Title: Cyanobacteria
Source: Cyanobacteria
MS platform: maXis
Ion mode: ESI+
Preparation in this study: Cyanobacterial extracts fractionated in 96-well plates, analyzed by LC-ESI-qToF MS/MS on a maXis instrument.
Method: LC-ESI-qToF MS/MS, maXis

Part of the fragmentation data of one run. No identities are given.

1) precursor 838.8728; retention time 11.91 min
m/e|RelativeIntensity
159.0397|163
173.1631|161
175.2262|87
185.1841|122
205.1664|92
227.0602|999
228.0671|224
295.0848|90
311.2690|90
431.1191|328
500.1542|89
529.6136|103
552.0216|99
567.1573|213
585.7389|99
635.1853|188
703.2048|539
771.2552|117

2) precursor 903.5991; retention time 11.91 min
m/e|RelativeIntensity
159.0398|81
176.1655|94
227.0608|999
229.0611|105
245.2750|81
363.1020|102
429.1477|78
431.1227|113
433.1320|81
487.5783|83
491.6569|96
567.1655|168
592.5479|81
609.5975|107
636.1842|97
703.2036|79
771.2267|155
853.9523|81

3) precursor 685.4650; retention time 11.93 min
m/e|RelativeIntensity
685.6039|999

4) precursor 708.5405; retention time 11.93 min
m/e|RelativeIntensity
159.0039|65
371.2526|75
383.2292|123
439.3085|341
440.3174|173
492.6694|61
495.3852|999
496.3867|436
497.3885|109
551.4589|652
552.4647|230
607.5352|189
608.5366|180
663.6142|627
664.6158|336
665.6184|111
704.6115|65
705.6325|93

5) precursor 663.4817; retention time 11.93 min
m/e|RelativeIntensity
159.0027|129
227.0081|152
311.3742|125
337.1588|104
347.2502|116
363.0103|146
383.2311|424
431.0198|182
439.3098|389
440.3090|148
495.3854|999
496.3895|500
551.4568|171
607.5314|264
608.5271|106
660.6223|112
660.6956|112
661.6173|220

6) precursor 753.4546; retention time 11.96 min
m/e|RelativeIntensity
94.0630|72
158.9629|51
226.9504|71
280.9966|48
616.5424|43
639.1247|48
685.4325|999
686.4390|513
687.4417|114
687.5250|45
709.3898|92
710.3839|58
711.3856|149
727.4567|50
730.8018|49
749.5234|62
750.5042|45
751.4853|52

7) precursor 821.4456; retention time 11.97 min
m/e|RelativeIntensity
157.0806|68
158.9639|136
159.1612|62
160.0764|58
161.1091|199
162.1283|108
164.1421|93
226.9505|235
230.1569|67
300.2260|57
362.9241|53
485.8115|60
515.8790|52
682.4580|57
685.4333|999
686.4385|351
687.4295|91
819.6144|75

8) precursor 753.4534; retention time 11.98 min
m/e|RelativeIntensity
200.9550|48
226.9524|65
277.1732|50
359.2080|46
370.1832|49
396.2731|56
430.9189|61
441.3525|46
685.4352|999
686.4409|555
687.4388|249
688.4667|59
709.3806|92
710.3848|84
711.3771|61
712.3823|79
750.4988|60
751.5100|111

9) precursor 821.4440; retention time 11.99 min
m/e|RelativeIntensity
155.1328|60
158.9667|53
161.1089|112
226.9535|86
362.9261|53
466.5399|54
477.3999|58
628.3483|49
682.4366|53
685.4356|999
686.4356|449
686.6227|60
687.4386|96
703.4319|49
726.4608|71
729.0054|59
754.4122|49
819.5800|135

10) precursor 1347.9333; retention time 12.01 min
m/e|RelativeIntensity
106.9507|54
226.9559|98
268.9562|54
362.9290|51
430.9078|74
504.9235|53
515.9025|59
528.8605|50
547.8884|49
685.4341|999
685.6393|49
685.8217|64
686.2386|49
686.4389|505
687.4417|246
703.5393|54
838.8561|55
942.7234|52

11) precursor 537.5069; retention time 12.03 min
m/e|RelativeIntensity
226.9977|362
252.1038|407
266.0215|389
282.3457|999
311.2317|416
329.2555|398
336.9996|619
492.6582|451
494.6791|433
496.5312|380
503.4425|380
504.2511|416
507.4338|540
512.1387|407
516.6120|398
534.4655|371
535.4045|548
535.4649|389

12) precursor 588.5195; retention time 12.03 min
m/e|RelativeIntensity
177.1223|618
277.1995|650
287.3105|634
307.1511|634
374.3844|650
420.2089|713
431.0149|634
458.5392|824
493.1620|650
533.1590|666
541.6669|682
543.5399|634
560.6177|761
568.6622|650
570.6151|730
585.5975|999
586.5786|745
586.6255|761

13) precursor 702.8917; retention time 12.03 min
m/e|RelativeIntensity
159.0021|292
200.2231|105
227.0061|509
295.0081|211
363.0091|251
364.0172|105
431.0182|999
432.0188|348
433.0191|101
495.3801|156
499.0178|217
567.0225|148
571.1281|101
607.5367|120
663.6027|243
699.1476|241
699.6313|115
700.7549|140

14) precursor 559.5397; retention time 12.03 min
m/e|RelativeIntensity
103.0398|427
216.9744|465
337.0146|417
395.2271|378
425.2373|397
466.9262|417
471.5004|417
492.5548|388
493.5510|446
497.0768|378
515.1699|388
522.6779|417
524.9919|456
548.9731|397
556.0231|417
556.6094|921
557.5831|999
557.6265|417

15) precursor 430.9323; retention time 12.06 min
m/e|RelativeIntensity
100.8553|60
108.0932|65
149.0941|84
159.0399|184
161.0477|56
221.9871|68
224.9030|62
227.0594|999
228.0680|144
293.1027|60
295.0710|77
347.3678|70
363.0995|53
363.4124|73
382.7458|67
395.2652|68
429.3835|54

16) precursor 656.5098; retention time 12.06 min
m/e|RelativeIntensity
144.1493|79
159.0473|83
217.0297|74
227.0599|126
245.1858|85
252.9986|122
293.3208|102
313.3315|105
399.0695|76
421.0908|79
444.2516|74
559.5443|86
588.7758|999
589.7784|545
590.7739|152
638.7893|76
653.7566|93
653.7946|78

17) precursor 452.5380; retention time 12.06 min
m/e|RelativeIntensity
217.0238|613
219.0283|560
227.0582|666
261.1398|879
263.3155|519
266.0098|626
269.0865|653
352.9799|999
354.9772|493
364.0577|626
376.7182|506
384.4534|506
386.3721|679
414.4687|493
433.4891|506
433.6590|546
450.4170|719
450.4550|760

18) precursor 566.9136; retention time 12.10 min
m/e|RelativeIntensity
159.0030|295
227.0068|999
228.0033|123
295.0082|297
296.0051|71
296.2184|62
363.0114|829
364.0120|121
365.0163|104
431.0146|787
432.0200|66
497.4882|63
499.0251|69
548.6324|86
549.6361|68
564.5613|71
564.7385|202
564.7817|83

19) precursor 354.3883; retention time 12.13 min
m/e|RelativeIntensity
88.1002|721
158.9976|684
204.1333|925
287.1780|666
309.3059|759
311.2692|703
352.2673|999

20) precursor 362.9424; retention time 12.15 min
m/e|RelativeIntensity
91.0165|45
137.0593|60
158.8949|71
159.0385|787
160.0410|45
217.8158|45
223.9006|52
227.0589|999
233.2260|51
290.3347|47
293.3494|51
301.3412|45
324.8866|47
328.4085|46
333.4017|44
361.3187|95
361.3431|80
361.4034|100

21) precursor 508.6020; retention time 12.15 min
m/e|RelativeIntensity
142.1295|500
159.0404|583
227.0587|472
320.9876|513
332.9113|513
361.3806|500
371.3278|971
437.4342|569
439.3597|625
440.3594|444
441.5017|833
448.1062|583
451.2931|596
469.5556|999
477.3951|500
505.7427|583
505.9083|486
506.7723|541

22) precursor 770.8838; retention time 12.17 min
m/e|RelativeIntensity
108.1328|183
159.0438|207
227.0595|999
363.0991|403
364.1015|159
431.1197|392
466.7553|185
491.5298|336
499.1377|950
500.1458|123
567.1578|428
569.1683|153
635.1800|517
636.1777|200
701.7290|121
703.1915|175
767.8860|120
770.8755|121

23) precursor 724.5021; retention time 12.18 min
m/e|RelativeIntensity
227.0566|69
257.1664|42
344.1772|42
348.4222|44
434.2021|53
467.7768|43
490.6516|42
588.7767|426
589.7800|300
590.3744|43
652.2102|56
654.4335|46
685.7604|999
686.7621|470
687.7799|121
688.2536|46
720.8881|45
722.8381|57

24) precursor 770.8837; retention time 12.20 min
m/e|RelativeIntensity
159.0400|238
227.0598|913
270.3389|99
363.0957|351
364.0993|105
431.1202|999
499.1394|701
500.1478|106
541.1335|96
567.1566|295
568.1713|175
578.7900|115
584.6388|98
635.1768|394
703.1918|105
767.8969|89
767.9578|156
768.0434|99

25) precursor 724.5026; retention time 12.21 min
m/e|RelativeIntensity
227.0606|39
312.0788|33
431.1173|40
457.0554|37
522.8569|35
559.1355|33
588.7810|85
589.7816|45
654.7707|39
685.7639|999
686.4595|36
686.7672|428
687.7756|115
694.7977|36
705.8385|47
720.8451|37
721.1510|36
721.8210|60

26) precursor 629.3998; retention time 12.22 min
m/e|RelativeIntensity
129.1612|411
227.0069|684
235.1801|669
257.1848|403
267.2331|427
353.9931|395
363.0100|604
376.4196|443
431.0054|516
435.3974|516
463.2896|427
493.9965|403
562.6179|467
614.2136|411
624.5510|467
627.0604|451
627.5313|427
627.6237|999

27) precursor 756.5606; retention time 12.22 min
m/e|RelativeIntensity
150.1646|394
175.0777|449
185.1845|440
227.0027|999
363.0146|669
431.0262|604
502.5323|403
624.9988|577
655.6425|403
685.6017|568
687.6060|513
691.7425|532
711.5575|522
741.8294|522
749.1002|504
753.8622|550
754.7554|642
754.8436|953

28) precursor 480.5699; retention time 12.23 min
m/e|RelativeIntensity
228.2824|868
271.9387|977
277.0232|999
285.2826|760
295.2343|782
300.3621|760
313.2144|803
323.2119|868
383.2464|782
423.1260|912
436.3489|912
441.3976|651
442.4065|782
477.3473|825

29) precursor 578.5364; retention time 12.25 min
m/e|RelativeIntensity
114.0530|117
139.0393|159
226.9484|183
254.2809|100
262.2567|200
282.3156|121
305.1332|98
324.2149|115
362.9267|252
492.5413|330
507.1395|133
548.6246|100
559.8685|115
560.4968|159
575.4577|257
576.3733|115
576.4591|999
576.5650|133

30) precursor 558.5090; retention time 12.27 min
m/e|RelativeIntensity
193.1338|649
227.0016|689
265.3340|440
271.9592|489
285.0516|449
352.9835|509
357.9709|470
375.0397|479
417.7811|440
422.9717|440
427.3546|440
537.6956|489
554.9868|679
555.5577|679
556.4649|589
556.5231|579
556.6547|999
556.9907|659
